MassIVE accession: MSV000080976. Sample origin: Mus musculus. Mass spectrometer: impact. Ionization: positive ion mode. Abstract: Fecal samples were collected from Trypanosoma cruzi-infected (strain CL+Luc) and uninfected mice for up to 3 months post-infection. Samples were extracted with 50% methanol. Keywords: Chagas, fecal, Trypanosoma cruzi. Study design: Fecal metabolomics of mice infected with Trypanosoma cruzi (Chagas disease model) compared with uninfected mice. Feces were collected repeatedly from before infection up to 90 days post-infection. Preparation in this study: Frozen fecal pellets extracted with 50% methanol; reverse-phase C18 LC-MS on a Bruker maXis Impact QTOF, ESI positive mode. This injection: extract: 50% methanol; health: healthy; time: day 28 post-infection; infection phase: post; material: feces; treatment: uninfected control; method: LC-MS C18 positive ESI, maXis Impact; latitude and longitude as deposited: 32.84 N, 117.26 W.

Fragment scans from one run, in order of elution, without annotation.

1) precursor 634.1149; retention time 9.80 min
        m/z  Intensität
    87.0488          31
    99.0840          29
   108.0899          25
   115.0782          35
   117.0944          55
   157.1258          32
   175.1360          42
   389.2549          47
   447.2921          44
   449.2728          24
   505.3368          37
   563.3784          24
   621.4177          27
   631.4102          91
   631.6613          93
   631.9119         100
   632.1616          36
   632.4226          27

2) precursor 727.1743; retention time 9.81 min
        m/z  Intensität
    87.0492          54
    99.0834          51
   108.0889          36
   115.0789          40
   117.0952          92
   133.0895          65
   157.1255          53
   175.1359         100
   233.1773          44
   389.2512          41
   403.2516          41
   419.2657          32
   447.2915          47
   505.3304          35
   697.8026          35
   712.1453          44
   712.4755          39
   723.4751          36

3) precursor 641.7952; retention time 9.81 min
        m/z  Intensität
   117.0944          79
   175.1361          62
   177.1173          40
   313.2009          41
   380.2459          53
   381.2384          51
   389.2526          82
   391.2302          50
   409.2663          52
   410.2596          61
   438.2868          41
   439.2780          68
   447.2939         100
   467.3083          39
   468.3016          61
   497.3244          53
   505.3344          66
   563.3743          39

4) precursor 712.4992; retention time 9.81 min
        m/z  Intensität
    87.0478          46
    99.0837          84
   115.0782          40
   117.0944         100
   133.0887          70
   157.1243          58
   175.1340          85
   233.1766          56
   405.2470          36
   417.2657          36
   439.2783          35
   446.2901          40
   449.2690          37
   468.2993          41
   658.4407          39
   663.7773          45
   709.4603          54
   709.7941          37

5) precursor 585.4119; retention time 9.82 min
        m/z  Intensität
    99.0822          38
   117.0949          49
   175.1354          41
   371.2475          35
   389.2508         100
   409.2673          56
   431.2761          34
   447.2902          87
   491.3220          35
   505.3351          86
   518.3424          63
   563.3743          60
   583.8788          35

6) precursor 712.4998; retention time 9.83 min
        m/z  Intensität
    87.0490          39
    89.0634          45
    99.0838          63
   108.0909          39
   115.0798          67
   117.0944         100
   133.0890          55
   157.1255          44
   175.1359          75
   177.1149          44
   419.2619          39
   424.2695          37
   447.2930          51
   505.3319          47
   563.3773          44
   621.4132          51
   709.4675          43
   710.9813          39

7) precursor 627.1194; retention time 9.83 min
        m/z  Intensität
   117.0944          92
   175.1353          54
   233.1774          43
   347.2076          46
   380.2479          70
   388.2426          42
   389.2508          96
   405.2473          59
   409.2698          57
   417.2651          70
   438.2912          41
   446.2878          80
   447.2926         100
   463.2885          48
   475.3073          69
   504.3270          50
   505.3327          61
   563.3782          43

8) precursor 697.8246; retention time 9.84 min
        m/z  Intensität
    87.0482          34
    99.0836          42
   108.0884          35
   115.0780          46
   117.0947          93
   133.0892          44
   157.1255          33
   175.1356          72
   391.2321          30
   405.2480          35
   447.2947          35
   453.2946          33
   468.3027          31
   497.3173          28
   681.4378          37
   695.4560          40
   695.9682          72
   696.2169         100

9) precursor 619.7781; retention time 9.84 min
        m/z  Intensität
    87.0486          45
    99.0850          49
   108.0888          57
   115.0791          41
   117.0944         100
   137.1109          33
   157.1250          61
   175.1359          61
   233.1766          51
   347.2085          39
   361.2210          31
   389.2510          58
   405.2459          49
   447.2952          91
   505.3331          59
   521.3295          38
   540.0083          39
   563.3790          47

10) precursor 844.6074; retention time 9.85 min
        m/z  Intensität
   117.0941          70
   157.1226          36
   175.1360          48
   186.1270          51
   389.2503          59
   447.2945          92
   505.3355          80
   563.3743          76
   621.4183          78
   679.4594          74
   737.5058          68
   790.1926          81
   790.5250          96
   790.8594          75
   795.5428          38
   842.2417          60
   842.5778         100
   842.9081          69

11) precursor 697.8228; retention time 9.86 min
        m/z  Intensität
    89.0639          40
    99.0853          63
   108.0893          42
   115.0781          42
   117.0949          92
   133.0886          42
   157.1246          41
   175.1348          76
   233.1758          47
   389.2507          43
   419.2599          44
   447.2965          48
   505.3359          52
   563.3753          51
   621.4216          41
   695.4630          44
   695.9673          79
   696.2177         100

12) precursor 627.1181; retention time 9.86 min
        m/z  Intensität
   117.0947          93
   133.0895          66
   175.1363          72
   313.1988          55
   351.2287          47
   359.2249          48
   380.2466          61
   388.2437          77
   389.2507          97
   405.2437          73
   409.2663          58
   417.2650          77
   438.2923          53
   446.2854         100
   447.2943         100
   475.3055          79
   504.3267          53
   505.3330          80

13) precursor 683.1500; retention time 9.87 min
        m/z  Intensität
    99.0843          57
   108.0890          40
   115.0787          43
   117.0944         100
   133.0891          57
   157.1249          62
   175.1351          81
   405.2465          40
   424.2725          49
   446.2833          40
   447.2860          52
   477.3005          36
   482.3153          36
   505.3347          41
   679.4460          83
   679.6991          59
   679.9423          48
   680.4636          45

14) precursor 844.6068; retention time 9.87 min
        m/z  Intensität
   117.0945          55
   157.1049          32
   175.1360          35
   186.1273          38
   389.2524          52
   447.2957          62
   505.3352          55
   563.3755          52
   621.4188          43
   679.4628          41
   737.5040          49
   790.1896          81
   790.5279         100
   790.8641          81
   791.1976          55
   842.2429          50
   842.5789          62
   842.9178          53

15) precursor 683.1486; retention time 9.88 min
        m/z  Intensität
    87.0479          62
    99.0839          54
   108.0902          61
   115.0793          69
   117.0940         100
   133.0884          54
   157.1253          63
   175.1357          91
   233.1779          55
   389.2531          56
   419.2619          43
   447.2924          62
   505.3381          56
   549.3618          39
   621.4188          40
   679.4525          98
   679.6870          38
   680.4562          52

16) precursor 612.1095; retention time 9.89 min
        m/z  Intensität
   115.0789          47
   117.0943          94
   175.1360          60
   361.2224          53
   366.2319          55
   380.2476          51
   389.2523          85
   395.2524          81
   409.2677          70
   419.2642          75
   424.2737         100
   424.7763          52
   447.2938          98
   453.2941          76
   477.3030          57
   482.3167          75
   609.3990          83
   609.6492          57

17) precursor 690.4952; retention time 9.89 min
        m/z  Intensität
   117.0938         100
   133.0891          49
   175.1355          51
   380.2456          48
   389.2518          65
   396.2438          59
   409.2686          49
   425.2639          59
   438.2893          49
   447.2958          67
   454.2865          74
   483.3062          55
   505.3353          59
   634.0963          50
   634.4299          72
   668.1166          43
   687.4495          50
   688.1202          56

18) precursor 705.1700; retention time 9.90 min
        m/z  Intensität
   117.0943          42
   175.1365          29
   349.1848          37
   389.2453          41
   447.2864          62
   476.2988          25
   505.3305          47
   563.3713          39
   621.4180          32
   679.4604          26
   682.7924          88
   683.1263         100
   683.4604          69
   683.7947          27
   702.1249          26
   702.4644          25
   702.7939          24
   703.1266          23

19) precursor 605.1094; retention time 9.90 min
        m/z  Intensität
    87.0481          53
    99.0839          46
   108.0890          51
   115.0794          47
   117.0950         100
   157.1067          25
   157.1252          51
   175.1353          71
   233.1769          35
   303.1776          31
   331.2118          40
   361.2215          35
   389.2516          63
   419.2612          33
   447.2950          62
   505.3346          45
   563.3802          39
   603.4127          35

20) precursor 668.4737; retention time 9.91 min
        m/z  Intensität
    87.0487          49
    89.0637          37
    99.0841          50
   108.0901          41
   115.0789          69
   117.0952         100
   133.0895          50
   157.1253          69
   175.1355          89
   233.1766          41
   361.2187          46
   389.2516          71
   424.2718          38
   447.2926          62
   505.3359          52
   563.3796          38
   621.4261          38
   651.4267          43

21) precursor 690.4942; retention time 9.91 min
        m/z  Intensität
   117.0948          78
   133.0897          50
   175.1359          63
   363.2007          44
   389.2528          70
   409.2684          52
   421.2434          43
   425.2641          61
   447.2933          60
   454.2883          79
   483.3061          68
   505.3356          56
   512.3267          49
   563.3792          42
   621.4211          46
   668.1170          81
   668.4507         100
   668.7883          52

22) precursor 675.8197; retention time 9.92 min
        m/z  Intensität
   117.0950          48
   133.0882          24
   175.1364          32
   374.2309          26
   380.2479          26
   389.2536          33
   403.2497          28
   409.2693          26
   432.2713          34
   439.2795          23
   447.2957          38
   461.2942          30
   490.3145          30
   519.3348          26
   673.1140          25
   673.4458          24
   673.9567          63
   674.2071         100

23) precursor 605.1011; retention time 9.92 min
        m/z  Intensität
    87.0443          31
    99.0842          34
   108.0896          63
   115.0786          41
   117.0945         100
   157.1241          73
   175.1360          87
   233.1751          29
   361.2230          26
   389.2553          57
   419.2565          26
   447.2940          95
   477.3042          31
   491.3207          26
   505.3380          59
   518.3471          30
   563.3770          57
   603.4182          44

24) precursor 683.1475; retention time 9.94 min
        m/z  Intensität
    99.0847          49
   117.0944          95
   133.0894          54
   175.1364          80
   389.2529          58
   403.2516          39
   447.2946         100
   490.3118          42
   505.3347          79
   563.3798          60
   609.3848          40
   621.4198          63
   667.4280          40
   679.4607          81

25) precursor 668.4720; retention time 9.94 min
        m/z  Intensität
    87.0479          33
    99.0842          41
   108.0903          36
   115.0789          50
   117.0948         100
   133.0888          30
   157.1259          53
   175.1359          72
   233.1766          32
   313.2006          30
   389.2517          61
   391.2318          31
   435.2577          36
   447.2947          77
   468.3031          32
   505.3367          62
   563.3752          48
   621.4182          47

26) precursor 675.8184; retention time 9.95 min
        m/z  Intensität
   117.0951          50
   133.0902          28
   175.1356          33
   319.1754          27
   374.2296          29
   377.2143          27
   389.2510          49
   403.2514          44
   409.2685          40
   432.2728          54
   447.2939          45
   461.2928          42
   490.3158          40
   505.3346          46
   519.3363          33
   548.3561          29
   673.9553          80
   674.2064         100

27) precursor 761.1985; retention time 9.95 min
        m/z  Intensität
   117.0942         100
   175.1362          53
   380.2486          53
   389.2535          69
   409.2702          70
   438.2899          71
   438.7917          64
   447.2912          61
   467.3106          79
   467.8140          57
   496.3333          65
   496.8398          54
   505.3308          55
   525.3522          73
   525.8536          52
   554.3719          54
   737.5014          60
   746.1645          53

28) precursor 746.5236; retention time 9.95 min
        m/z  Intensität
    99.0837          31
   108.0894          30
   115.0785          50
   117.0952         100
   133.0896          47
   157.1255          56
   175.1349          61
   233.1777          43
   432.2714          26
   447.2912          34
   512.3277          34
   668.4548          40
   679.4578          27
   692.1218          28
   697.4615          30
   697.7990          25
   698.1358          27
   743.7556          35

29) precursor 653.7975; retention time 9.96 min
        m/z  Intensität
    87.0490          53
    99.0839          54
   108.0891          86
   115.0793          37
   117.0947         100
   133.0890          43
   157.1259          47
   175.1354          77
   233.1768          47
   389.2527          58
   391.2294          60
   447.2907          81
   449.2722          45
   505.3341          69
   563.3742          57
   621.4179          52
   651.9374          47
   652.1882          59

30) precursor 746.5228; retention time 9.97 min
        m/z  Intensität
    87.0490          75
    99.0839          78
   108.0893          44
   115.0788          64
   117.0952          71
   133.0893          46
   157.1253          69
   175.1354         100
   177.1121          38
   233.1772          42
   389.2484          36
   505.3315          46
   668.1161          40
   668.4468          38
   731.4862          56
   731.8265          42
   743.4993          40
   743.9977          62
